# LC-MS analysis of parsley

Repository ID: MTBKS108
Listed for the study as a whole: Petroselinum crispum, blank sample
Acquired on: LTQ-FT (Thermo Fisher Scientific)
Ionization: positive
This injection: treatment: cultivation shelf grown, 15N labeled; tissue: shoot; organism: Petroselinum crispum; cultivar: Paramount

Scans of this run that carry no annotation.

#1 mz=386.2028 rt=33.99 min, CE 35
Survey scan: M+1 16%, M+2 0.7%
strong (>30%): 295.092 296.091 343.254 368.760
medium (5-30%): 225.158 237.962 258.736 259.831 351.142 359.177

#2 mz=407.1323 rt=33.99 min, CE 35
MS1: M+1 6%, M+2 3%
strong (>30%): 188.965 207.069 249.134 275.115 353.113 362.278 389.290
medium (5-30%): 165.016 231.026 354.170

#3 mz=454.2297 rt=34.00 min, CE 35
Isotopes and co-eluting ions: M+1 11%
strong (>30%): 249.211 274.236 290.307 388.448 408.197 436.092 437.246
medium (5-30%): 240.754 338.139 401.111

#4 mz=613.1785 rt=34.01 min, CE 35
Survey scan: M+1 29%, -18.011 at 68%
strong (>30%): 577.170 595.190
medium (5-30%): 475.142 559.243
weak (<5%): 451.108 457.266 492.961 541.111

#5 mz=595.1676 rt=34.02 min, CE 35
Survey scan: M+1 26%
strong (>30%): 457.190 577.201
medium (5-30%): 475.260 499.274 511.280 523.299 529.228 541.225 559.230
weak (<5%): 481.338

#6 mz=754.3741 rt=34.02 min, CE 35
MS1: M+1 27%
strong (>30%): 367.925 457.879 488.419 517.959 570.357 574.266 577.459 602.327 707.745 735.634

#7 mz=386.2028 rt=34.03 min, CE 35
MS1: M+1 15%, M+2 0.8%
strong (>30%): 259.841 294.971 296.032 343.147 369.097 369.881
medium (5-30%): 225.091 236.783 283.901 378.229

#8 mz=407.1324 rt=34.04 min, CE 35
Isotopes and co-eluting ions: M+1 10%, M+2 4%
strong (>30%): 165.043 189.045 207.077 249.202 275.204 352.997 362.279 388.413 389.078
medium (5-30%): 231.100

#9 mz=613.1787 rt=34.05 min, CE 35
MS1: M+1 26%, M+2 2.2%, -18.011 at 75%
strong (>30%): 577.157 595.229
medium (5-30%): 475.339 559.260
weak (<5%): 288.271 450.955 457.154 474.736 492.997 541.241

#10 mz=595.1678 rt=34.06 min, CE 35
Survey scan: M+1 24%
strong (>30%): 457.209 577.168
medium (5-30%): 475.210 499.238 511.180 523.301 529.241 541.208 559.199
weak (<5%): 481.316

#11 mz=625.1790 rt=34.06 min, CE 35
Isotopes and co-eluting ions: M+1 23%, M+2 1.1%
strong (>30%): 301.112
medium (5-30%): 286.095
weak (<5%): 463.198

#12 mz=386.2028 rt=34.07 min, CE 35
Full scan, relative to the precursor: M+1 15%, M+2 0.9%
strong (>30%): 295.032 295.955 343.270 369.183 369.932
medium (5-30%): 225.088 237.802 258.971 259.869 341.289

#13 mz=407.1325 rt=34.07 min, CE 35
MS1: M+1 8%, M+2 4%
strong (>30%): 165.030 189.051 207.039 249.061 275.175 353.072 362.251 389.231
medium (5-30%): 335.188 354.110

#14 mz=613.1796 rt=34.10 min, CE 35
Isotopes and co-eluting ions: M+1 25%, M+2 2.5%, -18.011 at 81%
strong (>30%): 577.213 595.162
medium (5-30%): 428.021 475.142 559.207
weak (<5%): 287.124 429.081 457.149 493.045 511.057

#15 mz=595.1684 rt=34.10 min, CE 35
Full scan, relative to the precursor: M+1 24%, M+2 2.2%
strong (>30%): 457.226 577.192
medium (5-30%): 475.204 499.232 511.226 523.213 529.258 541.310 559.264
weak (<5%): 481.245

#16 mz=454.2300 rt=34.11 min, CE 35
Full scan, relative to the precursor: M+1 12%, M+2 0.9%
strong (>30%): 292.192 347.396 350.672 364.183 378.467 400.288 400.997 419.086 436.366 445.372

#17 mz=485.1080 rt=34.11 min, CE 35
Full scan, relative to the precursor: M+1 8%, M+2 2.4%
strong (>30%): 309.160
medium (5-30%): 191.119 466.283 467.336
weak (<5%): 237.000 305.113 336.316 401.250 441.272 449.398

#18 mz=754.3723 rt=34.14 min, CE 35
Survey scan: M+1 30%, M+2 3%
strong (>30%): 301.180 551.729 569.338 571.307 581.707 635.133 712.682 737.457 745.355 747.056

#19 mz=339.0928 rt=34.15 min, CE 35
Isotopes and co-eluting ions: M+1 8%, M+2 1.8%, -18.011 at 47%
strong (>30%): 177.058 321.178
medium (5-30%): 146.985 260.921 285.182 303.183 320.338 330.315
weak (<5%): 159.004 293.316

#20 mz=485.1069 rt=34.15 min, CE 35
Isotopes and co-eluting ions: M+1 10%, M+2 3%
strong (>30%): 309.168 467.373
medium (5-30%): 191.111 237.096 305.241 401.227 466.280
weak (<5%): 173.018 219.017 336.273

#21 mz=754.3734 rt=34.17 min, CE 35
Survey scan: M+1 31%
strong (>30%): 499.445 570.356 570.965 581.121 686.021 737.517
medium (5-30%): 524.389 577.834 633.148 719.310

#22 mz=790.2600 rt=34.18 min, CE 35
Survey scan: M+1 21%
strong (>30%): 392.186 422.028 554.026
medium (5-30%): 318.093 524.326 605.324 657.851
weak (<5%): 462.718 552.238 753.405

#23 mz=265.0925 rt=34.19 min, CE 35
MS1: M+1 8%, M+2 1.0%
strong (>30%): 203.123 229.023 247.037
medium (5-30%): 145.053 157.000 175.067 189.132 205.024 211.004 221.094

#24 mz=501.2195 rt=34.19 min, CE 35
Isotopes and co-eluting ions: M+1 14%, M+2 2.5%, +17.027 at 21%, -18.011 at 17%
strong (>30%): 325.025 335.106 337.257 465.221 483.180
medium (5-30%): 381.150 409.409 457.249 469.024 491.806

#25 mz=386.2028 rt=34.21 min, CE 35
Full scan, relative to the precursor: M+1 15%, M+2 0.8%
strong (>30%): 294.919 368.861
medium (5-30%): 114.935 206.813 236.839 258.149 258.872 368.227
weak (<5%): 162.998 240.872

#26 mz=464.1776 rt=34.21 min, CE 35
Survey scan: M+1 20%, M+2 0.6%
strong (>30%): 320.976 338.885
medium (5-30%): 144.974 162.872 302.988 320.247 446.263
weak (<5%): 333.123 356.265 428.834

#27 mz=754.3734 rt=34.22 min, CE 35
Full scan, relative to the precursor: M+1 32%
strong (>30%): 322.164 520.836 557.294 570.718 571.524 593.264 665.237 688.876
medium (5-30%): 562.882 625.077

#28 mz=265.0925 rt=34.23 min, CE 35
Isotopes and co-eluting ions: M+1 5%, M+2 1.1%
strong (>30%): 229.058 246.925
medium (5-30%): 144.989 149.054 203.129
weak (<5%): 133.106 175.069 181.100 219.093 221.045

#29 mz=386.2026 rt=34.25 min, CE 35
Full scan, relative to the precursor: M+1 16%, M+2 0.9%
strong (>30%): 258.795 294.893 368.847
medium (5-30%): 114.950 206.835 237.061 368.028
weak (<5%): 133.025 162.952 276.964

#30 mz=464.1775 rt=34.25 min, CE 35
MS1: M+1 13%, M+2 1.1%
strong (>30%): 321.035 338.979
medium (5-30%): 162.896 271.016 320.365 333.260
weak (<5%): 144.972 288.170 411.157 429.183

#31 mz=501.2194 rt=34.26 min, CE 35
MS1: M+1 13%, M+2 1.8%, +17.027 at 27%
strong (>30%): 337.140 483.284
medium (5-30%): 325.017 335.375 339.292 413.364 427.121 441.138 457.170 465.290

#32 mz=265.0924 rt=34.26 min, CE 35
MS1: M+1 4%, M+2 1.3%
strong (>30%): 229.057 246.958
medium (5-30%): 144.985 203.092
weak (<5%): 132.943 138.815 148.978 175.019 217.174 221.011

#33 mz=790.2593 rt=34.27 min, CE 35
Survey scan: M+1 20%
strong (>30%): 392.237 422.142 554.115
medium (5-30%): 318.088 403.983 421.430 464.051 524.260 605.217 657.834

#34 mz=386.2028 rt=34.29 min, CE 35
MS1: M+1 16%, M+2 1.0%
strong (>30%): 295.041 368.777
medium (5-30%): 114.999 206.800 236.984 258.246 258.900 367.977
weak (<5%): 162.959 236.298

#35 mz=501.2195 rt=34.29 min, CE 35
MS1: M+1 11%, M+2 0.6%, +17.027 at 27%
strong (>30%): 337.067 483.385
medium (5-30%): 229.934 314.229 335.217 465.341
weak (<5%): 265.073 324.903 360.181 457.232

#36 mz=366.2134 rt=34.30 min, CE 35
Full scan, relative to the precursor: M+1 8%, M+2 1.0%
strong (>30%): 133.074 313.129 331.101
medium (5-30%): 123.089 151.052 168.869 295.047 348.333
weak (<5%): 191.119 294.255

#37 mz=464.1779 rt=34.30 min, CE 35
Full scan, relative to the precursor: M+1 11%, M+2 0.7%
strong (>30%): 321.086 338.980
medium (5-30%): 163.019 328.232 333.299 338.360 417.430 419.270 445.707 446.426

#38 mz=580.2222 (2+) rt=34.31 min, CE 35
strong (>30%): 395.958 423.123 514.017 791.108
medium (5-30%): 329.962 422.254 462.015 555.199 659.066 790.438

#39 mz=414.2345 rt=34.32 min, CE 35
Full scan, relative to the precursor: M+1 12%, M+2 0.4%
strong (>30%): 360.743 396.139
medium (5-30%): 269.035 295.749 310.690 336.048 337.053 347.706 368.206 395.321

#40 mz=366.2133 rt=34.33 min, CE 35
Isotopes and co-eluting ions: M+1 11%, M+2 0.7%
strong (>30%): 133.018 313.155 331.135
medium (5-30%): 123.061 168.976 295.073 348.289
weak (<5%): 151.079 339.219 347.195

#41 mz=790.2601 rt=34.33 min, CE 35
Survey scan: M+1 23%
strong (>30%): 392.154 422.114 554.056
medium (5-30%): 275.942 421.425 523.934 536.181 552.530 605.309 658.156

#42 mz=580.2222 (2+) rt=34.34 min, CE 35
strong (>30%): 396.093 423.109 790.945
medium (5-30%): 295.042 395.403 422.409 462.109 514.076 555.189 658.850

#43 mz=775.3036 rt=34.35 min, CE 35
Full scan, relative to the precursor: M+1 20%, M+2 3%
strong (>30%): 407.071 701.645 757.416
medium (5-30%): 367.016 393.077 480.374 594.126 599.242 643.038 708.339

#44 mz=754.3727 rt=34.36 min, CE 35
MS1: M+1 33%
strong (>30%): 395.940 459.439 462.310 569.369 569.997 580.167 580.785 637.537 688.703 739.887

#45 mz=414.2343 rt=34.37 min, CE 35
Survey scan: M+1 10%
strong (>30%): 166.150 251.192 271.338 360.751 363.800 396.369
medium (5-30%): 237.056 337.017 369.225 371.455

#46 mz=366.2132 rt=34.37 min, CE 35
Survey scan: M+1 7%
strong (>30%): 133.025 313.063
medium (5-30%): 123.080 158.972 168.935 294.847 330.261 331.126 348.241 351.972

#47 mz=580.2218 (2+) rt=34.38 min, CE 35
strong (>30%): 395.939 423.222 791.115
medium (5-30%): 421.034 422.370 462.037 514.049 555.155 659.044 790.439

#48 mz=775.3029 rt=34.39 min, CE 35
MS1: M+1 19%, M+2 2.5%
strong (>30%): 590.378 653.543 757.396
medium (5-30%): 361.966 363.058 407.152 413.774 425.348 614.255 756.523

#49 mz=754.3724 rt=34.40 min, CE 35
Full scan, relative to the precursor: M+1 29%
strong (>30%): 422.842 569.744 577.570 578.828 580.887 606.432 621.432 714.813 745.607
medium (5-30%): 633.148

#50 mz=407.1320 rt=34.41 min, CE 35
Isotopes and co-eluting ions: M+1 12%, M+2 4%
strong (>30%): 275.108 302.167 361.302 362.208 389.199
medium (5-30%): 343.129 349.094 371.203 377.355 388.334

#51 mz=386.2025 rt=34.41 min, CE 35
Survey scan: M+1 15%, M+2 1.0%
strong (>30%): 294.902 295.988 343.115 369.012 369.938
medium (5-30%): 231.132 236.729 237.791 259.735 377.758

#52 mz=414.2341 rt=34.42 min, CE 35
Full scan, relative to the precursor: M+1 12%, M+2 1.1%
strong (>30%): 360.749
medium (5-30%): 134.949 295.025 338.249 350.390 352.342 384.895 390.907 395.280 405.406

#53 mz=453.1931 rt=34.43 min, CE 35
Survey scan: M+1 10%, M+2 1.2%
strong (>30%): 273.058
medium (5-30%): 161.028 178.982 255.074 291.037 407.216 435.212
weak (<5%): 133.048 289.191 417.149

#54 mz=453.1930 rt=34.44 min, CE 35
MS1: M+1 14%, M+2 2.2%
strong (>30%): 273.129
medium (5-30%): 161.050 178.984 255.237 291.098 407.259 435.202
weak (<5%): 132.986 305.038 417.359

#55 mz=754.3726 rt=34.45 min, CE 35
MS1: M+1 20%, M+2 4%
strong (>30%): 507.476 639.465 709.864 736.713 745.087
medium (5-30%): 356.238 521.370 541.661 589.906 592.393

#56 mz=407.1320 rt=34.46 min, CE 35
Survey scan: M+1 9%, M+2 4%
strong (>30%): 275.065 362.316 363.296 389.175
medium (5-30%): 245.230 302.354 303.232 370.133 388.420 398.338

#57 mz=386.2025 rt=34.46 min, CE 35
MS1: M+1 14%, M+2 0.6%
strong (>30%): 343.172 369.208
medium (5-30%): 225.140 259.756 295.056 296.060 325.151 340.325 341.134 355.195

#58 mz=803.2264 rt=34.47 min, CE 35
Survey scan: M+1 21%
strong (>30%): 317.112 479.158 640.945
medium (5-30%): 287.042 670.294 671.356 673.294 772.368 785.603
weak (<5%): 509.289

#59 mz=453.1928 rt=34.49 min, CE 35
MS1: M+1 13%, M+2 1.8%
strong (>30%): 273.147
medium (5-30%): 161.088 178.944 255.172 291.201 435.162
weak (<5%): 132.966 305.100 407.248 417.303

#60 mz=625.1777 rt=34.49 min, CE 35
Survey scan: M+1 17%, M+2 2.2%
strong (>30%): 301.119
medium (5-30%): 286.094
weak (<5%): 463.138 607.253

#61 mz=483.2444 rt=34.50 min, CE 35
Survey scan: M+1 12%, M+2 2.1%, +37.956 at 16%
strong (>30%): 335.262 465.296
medium (5-30%): 437.401 447.234
weak (<5%): 147.011 348.981 375.280 417.500 429.357 439.238

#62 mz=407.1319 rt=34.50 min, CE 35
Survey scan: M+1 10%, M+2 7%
strong (>30%): 302.223 361.359 362.249 363.203 389.259
medium (5-30%): 245.250 274.292 275.162 371.216 388.236

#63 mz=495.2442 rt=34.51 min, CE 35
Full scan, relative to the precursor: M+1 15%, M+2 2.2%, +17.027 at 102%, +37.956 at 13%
strong (>30%): 333.288 451.224 477.279
medium (5-30%): 315.347 347.190 363.203 365.231 419.097 447.482 459.125

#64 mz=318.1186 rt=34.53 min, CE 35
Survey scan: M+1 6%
strong (>30%): 138.900 300.765
medium (5-30%): 155.104 156.077 179.972 300.002
weak (<5%): 252.145 258.084 261.300 288.344

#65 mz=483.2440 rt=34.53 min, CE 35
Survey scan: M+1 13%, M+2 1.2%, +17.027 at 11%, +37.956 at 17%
strong (>30%): 465.344
medium (5-30%): 335.215 375.266 447.370
weak (<5%): 147.015 308.955 319.186 349.282 417.464 439.404

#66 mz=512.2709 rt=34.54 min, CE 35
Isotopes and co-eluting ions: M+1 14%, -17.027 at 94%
strong (>30%): 220.997 306.168 329.133 336.203 392.242 393.358 476.234 487.829 494.095 502.911

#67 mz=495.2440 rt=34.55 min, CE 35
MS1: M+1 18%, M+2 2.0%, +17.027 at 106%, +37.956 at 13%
strong (>30%): 319.274 333.171 347.160 405.043 424.162 449.497 451.219 477.411 485.948
medium (5-30%): 343.924

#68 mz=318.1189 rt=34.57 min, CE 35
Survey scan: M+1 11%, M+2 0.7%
strong (>30%): 138.995 300.876
medium (5-30%): 156.124 180.114 299.338 300.213
weak (<5%): 155.075 195.148 252.050 274.318

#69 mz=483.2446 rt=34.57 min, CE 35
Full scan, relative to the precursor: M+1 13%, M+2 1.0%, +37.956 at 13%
strong (>30%): 465.309
medium (5-30%): 308.890 335.253 375.247 439.228 447.293
weak (<5%): 146.828 303.315 429.250 437.375

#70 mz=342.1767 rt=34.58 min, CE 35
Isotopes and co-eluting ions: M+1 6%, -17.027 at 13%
strong (>30%): 162.904 324.680
medium (5-30%): 116.926 178.954 180.059 297.300 313.863 323.401
weak (<5%): 296.697 312.290

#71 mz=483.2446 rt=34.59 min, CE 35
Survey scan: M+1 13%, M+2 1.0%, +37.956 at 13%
strong (>30%): 467.320
medium (5-30%): 401.314
weak (<5%): 236.957 323.093 449.228 476.213

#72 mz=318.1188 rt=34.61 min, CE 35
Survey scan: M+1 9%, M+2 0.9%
strong (>30%): 139.009 300.195 300.887
medium (5-30%): 156.071 179.976 299.198
weak (<5%): 167.193 195.009 217.062 276.952

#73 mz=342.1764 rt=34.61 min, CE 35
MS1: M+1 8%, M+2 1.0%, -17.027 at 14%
strong (>30%): 162.859 178.956 324.695
medium (5-30%): 117.070 180.055 297.137 323.319
weak (<5%): 135.045 208.114

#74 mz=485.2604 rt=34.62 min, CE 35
strong (>30%): 467.316
medium (5-30%): 401.266
weak (<5%): 305.058 309.191 323.263 336.977 431.356 449.339

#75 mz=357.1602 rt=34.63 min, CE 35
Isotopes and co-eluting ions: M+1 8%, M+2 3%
strong (>30%): 269.218
medium (5-30%): 251.204 339.055
weak (<5%): 219.036 225.193 270.186 277.237 295.163

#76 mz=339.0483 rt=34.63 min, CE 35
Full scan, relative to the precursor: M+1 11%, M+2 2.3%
strong (>30%): 177.065 321.219
medium (5-30%): 201.044 277.203 292.317 303.211 310.206 320.180
weak (<5%): 248.917 308.250

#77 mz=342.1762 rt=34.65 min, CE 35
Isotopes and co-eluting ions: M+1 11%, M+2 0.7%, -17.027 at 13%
strong (>30%): 162.935 178.972 324.676
medium (5-30%): 116.985 180.015 297.247 323.153 323.951
weak (<5%): 126.988 135.092

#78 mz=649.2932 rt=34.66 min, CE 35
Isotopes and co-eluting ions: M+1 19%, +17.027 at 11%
strong (>30%): 486.701 631.326
medium (5-30%): 324.743 510.211 519.155 599.892 605.023 613.251 626.610 636.796

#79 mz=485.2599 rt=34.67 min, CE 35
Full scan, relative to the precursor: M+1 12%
strong (>30%): 467.317
medium (5-30%): 401.337
weak (<5%): 237.071 289.240 311.297 319.295 323.294 338.989 431.090 449.210

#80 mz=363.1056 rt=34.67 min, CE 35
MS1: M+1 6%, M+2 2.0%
strong (>30%): 317.181 345.197
medium (5-30%): 241.111 243.089 259.078 261.005 284.994 289.182 319.250 324.731

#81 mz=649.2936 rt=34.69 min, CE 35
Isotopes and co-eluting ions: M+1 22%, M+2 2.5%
strong (>30%): 456.695 473.313 487.171 543.104 631.255 636.688
medium (5-30%): 465.156 527.322 563.959 628.691

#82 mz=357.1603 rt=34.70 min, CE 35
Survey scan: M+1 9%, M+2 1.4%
strong (>30%): 269.159
medium (5-30%): 251.204 339.378
weak (<5%): 219.073 270.200 277.220 295.148

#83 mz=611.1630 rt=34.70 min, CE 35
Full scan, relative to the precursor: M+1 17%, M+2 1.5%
strong (>30%): 473.172 593.270
medium (5-30%): 287.178 491.164 515.262 527.181 539.222 545.190 557.257 575.223

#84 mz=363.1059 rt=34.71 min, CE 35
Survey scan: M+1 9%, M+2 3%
strong (>30%): 317.107 345.228
medium (5-30%): 183.052 243.049 249.192 277.086 290.230 302.188 319.185 343.956

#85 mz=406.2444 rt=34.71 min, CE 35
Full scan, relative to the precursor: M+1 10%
strong (>30%): 361.432 388.410 397.898 398.911 399.778
medium (5-30%): 199.056 244.175 342.035 375.111 387.258

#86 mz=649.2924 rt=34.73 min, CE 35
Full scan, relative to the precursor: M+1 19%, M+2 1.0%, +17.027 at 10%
strong (>30%): 543.046 631.254
medium (5-30%): 443.261 487.274 501.226 527.287 562.216 589.618 613.344 616.060

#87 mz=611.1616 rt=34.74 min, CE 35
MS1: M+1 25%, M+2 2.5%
strong (>30%): 473.162 593.168
medium (5-30%): 491.177 527.224 539.219 545.162 557.189 575.202
weak (<5%): 497.297 515.152

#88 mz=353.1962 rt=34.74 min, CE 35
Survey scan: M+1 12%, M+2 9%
strong (>30%): 191.074
medium (5-30%): 173.048 335.239
weak (<5%): 118.889 131.066 133.032 135.060 162.994 209.205 311.100

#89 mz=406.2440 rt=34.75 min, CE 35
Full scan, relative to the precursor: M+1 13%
strong (>30%): 388.054 397.127 399.354
medium (5-30%): 206.900 244.170 245.177 344.190 362.171 365.186 389.170

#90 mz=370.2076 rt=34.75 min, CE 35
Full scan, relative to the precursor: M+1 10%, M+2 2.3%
strong (>30%): 117.001 162.955 352.412
medium (5-30%): 130.973 207.836 253.021 285.810 341.335 351.264 361.417

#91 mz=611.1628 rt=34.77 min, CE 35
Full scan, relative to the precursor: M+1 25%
strong (>30%): 473.195 593.189
medium (5-30%): 491.198 527.187 539.279 545.244 557.257 575.173
weak (<5%): 287.139 515.303

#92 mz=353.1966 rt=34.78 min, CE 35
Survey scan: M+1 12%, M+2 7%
strong (>30%): 191.182
medium (5-30%): 173.103 335.178
weak (<5%): 130.965 133.047 135.003 149.051 163.167 209.146 297.225

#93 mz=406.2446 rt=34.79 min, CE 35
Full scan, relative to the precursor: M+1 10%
strong (>30%): 114.859 244.084 302.226 342.301 362.143 380.927 388.179 389.125 394.741 397.042

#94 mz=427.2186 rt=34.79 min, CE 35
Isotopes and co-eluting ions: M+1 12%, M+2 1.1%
strong (>30%): 289.210 294.970 305.254 335.141 383.316 409.253
medium (5-30%): 215.188 265.177 287.099 307.357

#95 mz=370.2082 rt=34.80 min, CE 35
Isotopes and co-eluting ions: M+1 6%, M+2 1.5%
strong (>30%): 117.040 162.942 327.856 352.300 360.814
medium (5-30%): 203.128 259.250 294.261 306.198 342.679

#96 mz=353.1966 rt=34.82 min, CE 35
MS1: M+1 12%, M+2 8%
strong (>30%): 191.090
medium (5-30%): 173.075 335.252
weak (<5%): 110.958 135.034 149.013 163.163 175.106 209.147 297.232

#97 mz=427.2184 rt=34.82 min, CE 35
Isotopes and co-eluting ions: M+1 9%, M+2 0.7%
strong (>30%): 289.273 295.187 307.277 383.283 409.235
medium (5-30%): 215.223 305.133 335.102 381.139 418.035

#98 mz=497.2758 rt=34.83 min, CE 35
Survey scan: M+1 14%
strong (>30%): 191.133
medium (5-30%): 173.041 479.229
weak (<5%): 142.915 145.064 242.955 335.223

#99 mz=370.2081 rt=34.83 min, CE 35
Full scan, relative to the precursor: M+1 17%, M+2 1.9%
strong (>30%): 117.030 162.951 324.174 324.877 340.008 351.008 352.249 353.208 355.343
medium (5-30%): 203.057

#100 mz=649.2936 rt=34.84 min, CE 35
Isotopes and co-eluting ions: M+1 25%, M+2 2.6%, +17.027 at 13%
strong (>30%): 387.297 486.717 488.167 632.152
medium (5-30%): 243.300 291.229 311.241 455.420 513.247 527.936

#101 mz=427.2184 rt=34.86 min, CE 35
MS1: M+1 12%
strong (>30%): 215.066 289.150 305.199 307.382 383.378 409.139
medium (5-30%): 271.108 303.119 313.295 381.421

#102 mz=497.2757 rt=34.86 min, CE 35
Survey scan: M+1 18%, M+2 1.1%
strong (>30%): 191.164
medium (5-30%): 173.113
weak (<5%): 145.043 163.123 225.033 243.118 335.255 447.351 451.374 479.368

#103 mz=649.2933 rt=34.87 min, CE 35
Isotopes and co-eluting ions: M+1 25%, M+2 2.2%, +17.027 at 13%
strong (>30%): 487.180 545.036 632.387
medium (5-30%): 349.828 352.932 472.174 488.413 517.444 548.622 604.348

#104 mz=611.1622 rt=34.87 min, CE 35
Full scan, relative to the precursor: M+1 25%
strong (>30%): 474.212 576.295 593.187 594.182
medium (5-30%): 473.202 491.194 492.257 528.268 546.154 575.241

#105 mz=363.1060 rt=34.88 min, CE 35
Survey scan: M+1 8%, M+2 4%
strong (>30%): 317.207 345.129
medium (5-30%): 164.964 182.936 200.110 201.124 219.124 302.128 319.170 344.105

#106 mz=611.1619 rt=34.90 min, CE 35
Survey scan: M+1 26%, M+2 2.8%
strong (>30%): 593.194 594.203
medium (5-30%): 473.229 474.178 491.169 492.218 528.156 546.268 575.168 576.244

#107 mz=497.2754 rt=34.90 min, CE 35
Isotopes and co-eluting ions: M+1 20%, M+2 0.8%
strong (>30%): 191.166
medium (5-30%): 173.053 479.352
weak (<5%): 243.000 321.384 335.342 359.106 363.146 377.171 409.306

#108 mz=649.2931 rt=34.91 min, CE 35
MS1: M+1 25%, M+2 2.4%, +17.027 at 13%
strong (>30%): 632.279
medium (5-30%): 292.923 440.671 459.977 488.039 495.507 502.190 512.480 604.244 628.562

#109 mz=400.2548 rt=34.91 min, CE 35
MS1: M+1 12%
strong (>30%): 192.982 354.901
weak (<5%): 116.952 381.303 382.238 383.121

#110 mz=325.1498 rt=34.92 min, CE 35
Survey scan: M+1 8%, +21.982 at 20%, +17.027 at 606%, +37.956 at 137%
strong (>30%): 268.161
medium (5-30%): 163.035 269.242 281.198 289.187 307.080
weak (<5%): 212.134 261.137 277.091 293.169

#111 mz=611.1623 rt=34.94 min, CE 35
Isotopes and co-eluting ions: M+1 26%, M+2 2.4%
strong (>30%): 593.221 594.281
medium (5-30%): 473.167 474.161 491.174 528.285 545.216 546.253 575.150 576.275

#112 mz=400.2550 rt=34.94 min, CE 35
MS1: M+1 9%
strong (>30%): 193.087 355.026
medium (5-30%): 381.986
weak (<5%): 152.148 269.160 311.303 318.965 352.182 353.918 383.428

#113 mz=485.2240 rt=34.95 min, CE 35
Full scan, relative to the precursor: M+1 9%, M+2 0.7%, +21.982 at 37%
strong (>30%): 467.280
medium (5-30%): 335.299 401.253 449.236
weak (<5%): 154.891 190.988 209.126 323.340 441.201 476.501

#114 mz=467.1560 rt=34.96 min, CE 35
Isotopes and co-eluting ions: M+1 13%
strong (>30%): 305.189 401.327 449.129
medium (5-30%): 241.235 371.344 403.463 404.446 421.370 422.189 430.846

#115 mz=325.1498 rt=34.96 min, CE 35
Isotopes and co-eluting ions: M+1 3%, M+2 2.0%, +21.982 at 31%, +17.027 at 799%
strong (>30%): 268.143
medium (5-30%): 162.981 269.229 307.123
weak (<5%): 212.127 277.105 281.227 289.245

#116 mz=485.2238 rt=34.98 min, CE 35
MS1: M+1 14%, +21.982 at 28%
strong (>30%): 467.254
medium (5-30%): 323.098 335.189 401.209
weak (<5%): 303.169 305.168 320.909 345.246 431.290 449.361

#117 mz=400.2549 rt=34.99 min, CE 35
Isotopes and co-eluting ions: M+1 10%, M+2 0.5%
strong (>30%): 193.022 354.895
medium (5-30%): 382.170
weak (<5%): 175.111 215.010 238.063 268.037 357.211

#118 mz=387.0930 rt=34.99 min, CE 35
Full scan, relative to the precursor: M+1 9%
strong (>30%): 343.232 369.145
medium (5-30%): 139.011 301.225 341.141 351.100 355.001
weak (<5%): 193.130 297.107 356.432
